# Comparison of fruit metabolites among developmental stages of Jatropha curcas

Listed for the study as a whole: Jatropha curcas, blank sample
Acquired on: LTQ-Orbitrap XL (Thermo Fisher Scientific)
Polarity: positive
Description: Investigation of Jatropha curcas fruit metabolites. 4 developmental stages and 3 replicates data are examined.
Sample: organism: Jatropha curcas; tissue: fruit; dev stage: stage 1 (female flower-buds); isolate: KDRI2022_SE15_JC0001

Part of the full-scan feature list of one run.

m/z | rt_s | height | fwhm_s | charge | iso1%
325.162 | 1491 | 8.9e4 | 9 | - | -
320.206 | 1493 | 1.4e5 | 9 | 1 | 18
739.114 | 1493 | 8.5e4 | 11 | 1 | 46
804.161 | 1493 | 8.5e4 | 9 | 1 | 43
926.162 | 1493 | 6.2e4 | 9 | 1 | 37
753.093 | 1497 | 1.3e5 | 11 | 1 | 34
429.081 | 1497 | 1.2e5 | 11 | 1 | 20
940.141 | 1497 | 7.1e4 | 11 | - | -
570.340 | 1499 | 8.3e4 | 15 | 1 | 29
262.180 | 1502 | 9.5e4 | 9 | 1 | 16
319.045 | 1502 | 7.7e4 | 10 | - | -
110.020 | 1502 | 6.8e4 | 120 | - | -
410.193 | 1504 | 1.2e5 | 8 | 1 | 18
435.128 | 1510 | 1.2e5 | 9 | 1 | 26
517.264 | 1510 | 9.5e4 | 9 | 1 | 30
273.075 | 1510 | 7.3e4 | 11 | - | -
439.069 | 1510 | 7.0e4 | 11 | 1 | 26
182.985 | 1512 | 8.2e4 | 242 | - | -
431.097 | 1514 | 6.0e4 | 28 | - | -
613.155 | 1517 | 9.7e4 | 9 | 1 | 36
535.217 | 1517 | 8.2e4 | 23 | - | -
343.154 | 1519 | 1.8e5 | 9 | 1 | 19
209.117 | 1519 | 1.8e5 | 10 | 1 | 13
582.254 | 1519 | 1.0e5 | 9 | 1 | 28
245.138 | 1519 | 8.1e4 | 10 | - | -
239.200 | 1521 | 3.2e5 | 11 | 1 | 13
401.253 | 1521 | 2.5e5 | 11 | 1 | 23
221.190 | 1521 | 2.2e5 | 11 | 1 | 14
285.169 | 1521 | 2.0e5 | 11 | 1 | 14
143.107 | 1521 | 1.8e5 | 11 | - | -
441.245 | 1521 | 1.3e5 | 10 | 1 | 21
443.222 | 1521 | 8.8e4 | 10 | 1 | 22
320.206 | 1521 | 7.2e4 | 8 | - | -
580.332 | 1523 | 1.2e5 | 10 | 1 | 29
563.154 | 1523 | 1.0e5 | 11 | - | -
177.034 | 1525 | 2.1e5 | 247 | - | -
477.233 | 1529 | 5.7e5 | 10 | 1 | 24
499.214 | 1529 | 1.9e5 | 10 | 1 | 25
153.127 | 1529 | 1.6e5 | 10 | - | -
307.102 | 1529 | 1.5e5 | 14 | 1 | 13
605.280 | 1529 | 7.1e4 | 8 | 1 | 19
507.316 | 1529 | 6.5e4 | 12 | 1 | 31
647.124 | 1531 | 5.0e5 | 10 | 1 | 30
834.172 | 1531 | 2.1e5 | 12 | 1 | 39
993.193 | 1531 | 7.1e4 | 34 | - | -
459.222 | 1531 | 6.1e4 | 8 | - | -
813.114 | 1533 | 8.9e4 | 10 | 1 | 38
171.149 | 1539 | 3.6e5 | 97 | - | -
447.092 | 1539 | 2.6e5 | 10 | 1 | 26
173.030 | 1539 | 8.4e4 | 464 | - | -
471.220 | 1542 | 1.0e5 | 15 | 1 | 29
295.102 | 1544 | 1.4e5 | 15 | - | -
647.269 | 1544 | 1.1e5 | 12 | 1 | 32
244.096 | 1544 | 7.7e4 | 12 | - | -
211.133 | 1544 | 7.3e4 | 17 | - | -
664.296 | 1544 | 7.2e4 | 10 | 1 | 21
137.132 | 1544 | 7.0e4 | 17 | - | -
632.284 | 1546 | 1.3e5 | 10 | 1 | 37
498.190 | 1546 | 9.4e4 | 8 | - | -
539.285 | 1546 | 9.0e4 | 12 | 1 | 44
347.185 | 1548 | 2.8e5 | 12 | 1 | 21
364.212 | 1548 | 8.2e4 | 10 | - | -
185.115 | 1552 | 1.2e5 | 11 | - | -
107.070 | 1554 | 2.4e5 | 13 | - | -
433.113 | 1554 | 2.4e5 | 27 | 1 | 22
180.159 | 1554 | 2.3e5 | 11 | 1 | 11
208.191 | 1554 | 9.8e4 | 13 | - | -
1013.219 | 1556 | 4.4e5 | 8 | 1 | 48
1030.246 | 1556 | 2.5e5 | 8 | 1 | 55
426.233 | 1556 | 2.3e5 | 10 | 1 | 17
507.113 | 1556 | 2.0e5 | 12 | 1 | 29
689.113 | 1556 | 1.8e5 | 8 | 1 | 34
301.533 | 1556 | 8.8e4 | 10 | - | -
293.547 | 1556 | 8.6e4 | 12 | 2 | 41
529.095 | 1556 | 7.3e4 | 12 | - | -
1063.468 | 1556 | 6.7e4 | 13 | 2 | 110
391.196 | 1558 | 2.0e5 | 10 | 1 | 19
362.253 | 1560 | 6.8e4 | 29 | - | -
370.258 | 1562 | 1.3e5 | 15 | 1 | 20
419.263 | 1565 | 1.5e5 | 10 | 1 | 30
655.165 | 1565 | 9.0e4 | 10 | 1 | 27
221.190 | 1565 | 8.3e4 | 10 | - | -
401.253 | 1565 | 6.8e4 | 12 | - | -
239.200 | 1565 | 6.8e4 | 12 | - | -
436.290 | 1567 | 8.3e4 | 10 | - | -
295.102 | 1569 | 1.2e5 | 13 | 1 | 18
244.096 | 1569 | 8.4e4 | 12 | 2 | 19
137.132 | 1569 | 6.0e4 | 15 | - | -
300.162 | 1571 | 8.3e4 | 12 | - | -
471.219 | 1571 | 7.1e4 | 13 | 1 | 22
538.285 | 1573 | 1.2e5 | 15 | 1 | 18
342.263 | 1573 | 1.1e5 | 10 | 1 | 23
309.206 | 1575 | 8.0e4 | 29 | - | -
640.317 | 1577 | 9.5e4 | 15 | 1 | 30
569.128 | 1583 | 1.2e5 | 10 | 1 | 36
508.311 | 1583 | 8.5e4 | 10 | 1 | 19
464.240 | 1585 | 1.2e5 | 10 | 1 | 22
235.176 | 1585 | 6.4e4 | 30 | - | -
580.332 | 1586 | 1.5e5 | 10 | 1 | 29
545.295 | 1586 | 1.4e5 | 11 | 1 | 37
